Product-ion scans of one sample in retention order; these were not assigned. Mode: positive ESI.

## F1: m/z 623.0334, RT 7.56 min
86.0669	116
184.9525	45
205.0485	68
226.9590	55
250.8987	48
269.9219	48
289.9267	72
299.2911	41
329.9541	69
331.9413	132
351.9492	111
352.9333	56
365.0954	51
371.9678	44
393.9642	212
411.9712	74
413.9694	158
415.9639	93
455.9823	141
457.9788	81
475.9891	143
477.9864	293
540.0044	1000
541.0014	70
558.0123	223
621.5025	49
623.0292	978

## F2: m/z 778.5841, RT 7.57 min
86.0656	8
184.0527	168
205.0503	24
496.3285	10
758.5961	20
775.5187	7
778.5852	1000

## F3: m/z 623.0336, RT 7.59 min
86.0659	116
125.9638	63
176.0441	55
184.9584	52
205.0508	57
244.0659	60
247.9192	52
282.2629	69
287.9409	50
289.9309	56
291.9222	53
299.2948	82
310.9815	51
331.9420	53
333.9418	67
349.9550	61
351.9495	85
353.9429	55
365.0967	157
393.9622	242
395.9568	47
413.9725	87
415.9640	146
455.9790	267
475.9907	158
477.9834	363
540.0026	1000
541.0142	71
558.0220	249
620.4465	52
621.4205	57
623.0320	993

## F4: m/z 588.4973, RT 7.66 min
86.0649	46
146.8911	26
154.0677	30
176.0458	38
205.0472	75
248.0767	27
291.2145	25
365.0955	107
586.5413	23
588.4962	1000

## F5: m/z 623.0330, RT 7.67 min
86.0660	66
125.9633	53
162.0295	53
205.0479	50
258.9639	65
269.9194	49
282.2659	93
289.9321	49
291.9218	48
299.2928	93
331.9438	105
351.9517	81
353.9484	90
365.0971	81
373.9529	71
393.9562	94
413.9646	76
414.9579	45
415.9601	149
455.9734	177
457.9724	57
475.9858	298
477.9857	270
478.9731	49
540.0026	914
541.0001	121
558.0131	292
619.4363	55
623.0314	1000

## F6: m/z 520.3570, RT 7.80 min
86.0656	69
123.0082	54
134.9802	66
176.0436	106
178.0268	70
178.9711	100
184.0530	66
184.9599	163
191.0210	73
192.9903	51
205.0489	85
231.0864	52
244.0596	57
365.0979	61
366.1000	55
417.2915	164
433.2855	1000
434.2884	156
435.2981	60
517.3642	142
518.3742	48
520.3569	118

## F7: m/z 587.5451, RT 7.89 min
86.0675	55
146.9795	39
162.0252	35
176.0492	50
184.9583	72
191.0177	66
205.0479	47
236.9828	34
242.9187	35
365.0949	149
585.3112	31
587.5479	1000

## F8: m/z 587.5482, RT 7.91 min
134.9767	40
162.0285	39
176.0426	75
178.0248	51
184.9598	81
191.0159	42
204.0400	55
205.0460	53
236.9855	47
244.0596	39
346.9568	45
365.0963	185
437.1926	66
527.1499	40
587.5493	1000

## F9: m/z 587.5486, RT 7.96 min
86.0638	28
145.9955	28
159.0038	29
175.0341	30
176.0446	53
178.0242	26
184.9620	53
203.0364	25
205.0494	57
220.0421	29
365.0961	123
366.0965	26
520.3562	27
531.4818	34
585.3817	26
585.4292	53
587.5499	1000

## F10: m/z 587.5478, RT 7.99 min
104.9677	31
158.9402	34
162.0255	29
165.0719	33
176.0406	59
184.9611	90
200.9530	30
205.0473	54
280.9471	29
365.0986	102
433.2796	36
531.4806	44
585.4512	40
587.5464	1000

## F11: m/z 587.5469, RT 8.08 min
86.0626	43
133.9938	29
176.0455	120
184.9596	36
191.0158	29
220.0910	41
229.0717	30
235.1166	30
246.0186	30
258.9656	33
306.2774	30
365.0974	55
420.1746	35
459.3193	28
521.3534	36
527.1526	33
585.4658	50
585.5334	38
587.5444	1000

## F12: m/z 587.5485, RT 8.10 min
86.0655	34
133.9945	38
140.0418	33
162.0273	29
178.0209	43
184.9573	51
191.0179	50
205.0540	45
311.1380	27
341.1902	28
365.0941	109
366.1066	28
433.2829	51
437.1876	32
587.5479	1000

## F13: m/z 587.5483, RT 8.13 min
86.0636	45
90.9494	30
162.0288	93
176.0460	120
178.0254	49
184.9587	86
185.9674	63
205.0466	51
220.0907	38
236.9813	47
247.1897	30
365.0959	105
434.2823	33
459.3182	30
520.3627	53
585.4400	36
585.5401	32
587.5481	1000

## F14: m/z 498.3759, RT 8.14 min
86.0665	103
144.0803	95
176.0068	42
176.0437	76
178.0243	64
184.8681	43
184.9618	101
200.9532	71
203.0353	88
205.0518	96
236.1325	1000
237.1369	133
365.0951	130
480.3662	210
481.3605	98
496.4575	43
498.3759	761

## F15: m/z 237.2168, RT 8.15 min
97.0475	227
131.0473	59
167.1324	619
168.1377	70
175.0821	62
199.0670	54
237.2148	1000

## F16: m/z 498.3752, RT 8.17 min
86.0659	146
144.0782	64
176.0418	67
184.9578	203
191.0223	73
200.9557	52
205.0512	102
236.1332	1000
237.1343	127
337.2698	49
365.0943	124
480.3644	181
481.3677	90
482.3726	62
498.3755	790

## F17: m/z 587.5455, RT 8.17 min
86.0665	83
122.0685	39
132.9623	47
162.0273	79
176.0472	48
178.0213	77
184.8666	39
184.9594	102
191.0112	60
205.0466	75
218.0578	64
220.0387	39
220.0865	37
280.9481	41
365.0954	147
433.2826	43
585.5269	42
587.5461	1000

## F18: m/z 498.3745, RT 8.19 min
86.0657	82
144.0773	47
162.0294	46
178.0213	44
184.8703	55
184.9582	116
191.0186	49
200.9520	62
205.0472	147
236.1323	1000
237.1368	89
365.0956	170
480.3589	198
498.3748	769

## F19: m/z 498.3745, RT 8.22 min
80.9169	48
86.0647	59
134.9781	44
144.0766	71
162.0262	69
176.0427	110
178.0262	49
184.9595	94
200.9538	72
205.0461	117
236.1325	1000
237.1364	132
333.1274	42
365.0969	118
366.1000	47
480.3584	136
481.3636	110
498.3745	600

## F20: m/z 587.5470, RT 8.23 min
158.9399	39
176.0433	128
184.9587	137
191.0185	62
202.0211	36
291.2219	40
365.0950	164
433.2781	75
437.1815	55
459.3178	40
585.4454	72
587.5468	1000

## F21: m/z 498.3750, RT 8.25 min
80.9182	54
86.0651	66
133.9945	51
144.0771	60
162.0276	76
176.0441	52
178.0224	42
184.9576	85
191.0133	54
200.9543	44
205.0510	59
236.1316	1000
237.1331	145
280.9514	49
365.0958	156
480.3654	261
481.3656	66
482.3673	59
498.3738	901

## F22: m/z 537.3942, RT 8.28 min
109.0731	41
133.9925	35
153.0724	36
176.0450	127
178.0270	35
181.0606	38
184.9573	119
191.0176	125
200.9346	48
200.9550	49
205.0536	69
220.0876	46
236.0136	46
242.9228	38
281.2837	65
282.2661	192
283.2656	64
284.9833	37
297.0906	34
299.2952	85
343.2098	38
346.9573	44
361.0370	34
363.7760	34
369.1924	43
499.2689	44
535.3219	37
537.3920	1000

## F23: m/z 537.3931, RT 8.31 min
86.0639	29
119.9852	22
133.9960	25
134.9745	40
162.0278	54
171.0413	24
176.0457	79
184.8644	31
184.9628	60
191.0225	37
192.0080	23
205.0479	54
281.2800	23
282.2678	115
299.2879	30
300.3026	23
311.2841	21
336.8025	21
365.0928	35
457.2357	22
535.3143	33
537.3918	1000

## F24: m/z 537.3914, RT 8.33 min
86.0663	32
88.0838	14
162.0279	28
176.0466	17
176.9893	13
184.9576	35
191.0211	28
192.9916	21
200.9549	17
203.0343	16
220.0370	20
220.0888	17
227.0346	17
231.0856	13
256.2496	21
259.1142	13
262.2333	14
282.2629	48
283.2697	13
311.2841	14
323.1375	13
341.2007	18
359.9486	13
369.1947	26
535.3376	19
537.3928	1000

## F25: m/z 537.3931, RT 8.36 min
88.0830	41
133.9917	52
134.9833	42
146.9773	26
149.9900	27
162.0265	72
176.0456	91
178.0214	32
184.9599	134
191.0160	32
200.9553	31
204.0441	25
205.0496	33
256.2504	29
281.0838	30
282.2646	151
290.1148	36
293.1217	25
299.2858	35
311.2906	33
318.7840	45
362.9512	27
365.0974	50
535.3262	32
537.3932	1000

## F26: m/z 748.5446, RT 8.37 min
86.0660	1000
88.0805	104
176.0485	44
178.0230	56
184.9588	55
220.0854	45
338.0445	43
365.0922	74
433.2834	49
437.1892	43
439.2025	48
551.3231	137
552.3262	44
607.3893	189
608.3975	119
663.4525	190
664.4556	51
745.4862	49

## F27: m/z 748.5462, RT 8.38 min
86.0662	1000
87.0702	43
88.0819	80
495.2630	59
551.3235	130
607.3910	116
608.3970	50
663.4509	173
664.4528	54

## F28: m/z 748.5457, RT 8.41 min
86.0660	1000
87.0702	42
88.0818	105
495.2621	110
551.3297	111
607.3914	86
663.4558	122
664.4595	53

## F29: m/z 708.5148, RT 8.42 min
86.0668	68
162.0292	51
176.0434	93
178.0214	49
184.9594	149
224.9533	57
343.2120	46
365.0966	115
439.1961	95
440.1892	63
495.2648	729
496.2664	281
497.2667	81
551.3260	1000
552.3320	402
553.3333	133
607.3904	875
608.3934	480
609.3967	119
663.4545	791
664.4617	297
665.4579	117
705.5132	63
705.5530	67
706.5052	56

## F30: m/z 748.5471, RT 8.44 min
86.0660	1000
87.0695	56
88.0815	102
495.2619	83
551.3290	92
607.3915	136
608.3965	48
663.4555	119
664.4597	44

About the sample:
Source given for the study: Several mushrooms species
Mass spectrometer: impact HD
Extract: methanol
Setting: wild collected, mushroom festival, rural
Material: mushroom fruiting body tissue
Project: Mount Pisgah Mushrooms 2019 Samples
